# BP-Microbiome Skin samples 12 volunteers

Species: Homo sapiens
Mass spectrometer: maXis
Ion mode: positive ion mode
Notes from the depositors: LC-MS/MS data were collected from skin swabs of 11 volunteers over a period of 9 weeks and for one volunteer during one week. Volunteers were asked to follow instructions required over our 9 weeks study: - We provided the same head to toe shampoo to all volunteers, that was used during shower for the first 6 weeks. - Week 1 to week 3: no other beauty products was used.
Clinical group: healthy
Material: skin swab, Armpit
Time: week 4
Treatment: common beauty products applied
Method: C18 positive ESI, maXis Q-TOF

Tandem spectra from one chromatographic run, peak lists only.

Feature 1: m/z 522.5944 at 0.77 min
131.0724 = 67
228.9295 = 48
261.9343 = 61
321.9281 = 32
393.3958 = 25
428.9560 = 62
440.7826 = 56
453.9648 = 25
485.8467 = 35
492.8738 = 33
498.4857 = 100
507.4957 = 46
508.0198 = 36
508.4814 = 45

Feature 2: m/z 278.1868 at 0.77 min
91.0520 = 37
149.0255 = 100
152.8096 = 33
239.0394 = 28
244.1002 = 42

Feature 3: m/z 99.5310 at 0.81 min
98.9855 = 100
99.0070 = 86

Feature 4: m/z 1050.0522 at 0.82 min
125.0374 = 14
129.0513 = 100
130.0570 = 29
133.0552 = 13
321.9279 = 24
492.1412 = 14
582.5197 = 12
786.9950 = 12
789.9903 = 15
801.1728 = 14
811.0270 = 12
922.0048 = 25
924.0458 = 12
943.9802 = 18

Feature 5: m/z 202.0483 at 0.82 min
114.0343 = 28
115.9774 = 33
116.0041 = 26
116.9438 = 26
127.0728 = 21
143.0265 = 26
146.9567 = 32
147.1399 = 41
155.9735 = 12
159.9735 = 28
175.0595 = 26
185.9740 = 31
187.0816 = 25
202.0520 = 100

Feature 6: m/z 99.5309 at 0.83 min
98.9813 = 100

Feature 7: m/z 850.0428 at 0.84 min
227.9259 = 11
238.9593 = 14
255.9524 = 10
319.9431 = 20
350.9689 = 12
431.9375 = 16
451.9467 = 18
469.9720 = 11
610.8167 = 10
675.9603 = 13
808.0013 = 100
808.1414 = 10
809.0024 = 25
850.0477 = 37

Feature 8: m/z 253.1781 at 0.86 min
85.1016 = 40
97.0625 = 39
117.0879 = 42
125.1464 = 54
154.0925 = 50
190.0516 = 41
192.9870 = 42
197.1180 = 49
200.9799 = 39
207.1160 = 33
214.9939 = 37
217.1152 = 49
237.1897 = 43
253.1790 = 100

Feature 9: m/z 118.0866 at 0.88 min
96.0098 = 14
99.9508 = 18
101.0229 = 5
118.0879 = 100

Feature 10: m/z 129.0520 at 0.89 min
84.9605 = 27
102.0907 = 34
106.0224 = 34
111.0546 = 43
115.0236 = 26
129.0519 = 100

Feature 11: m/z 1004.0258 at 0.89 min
80.0497 = 36
84.0833 = 40
413.1182 = 35
423.8087 = 43
509.9079 = 37
666.9225 = 45
695.0580 = 38
743.8547 = 34
758.7076 = 35
921.9989 = 41
922.9772 = 38
923.0618 = 35
943.9829 = 100
944.9863 = 60

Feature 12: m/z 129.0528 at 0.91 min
86.0597 = 20
129.0516 = 100
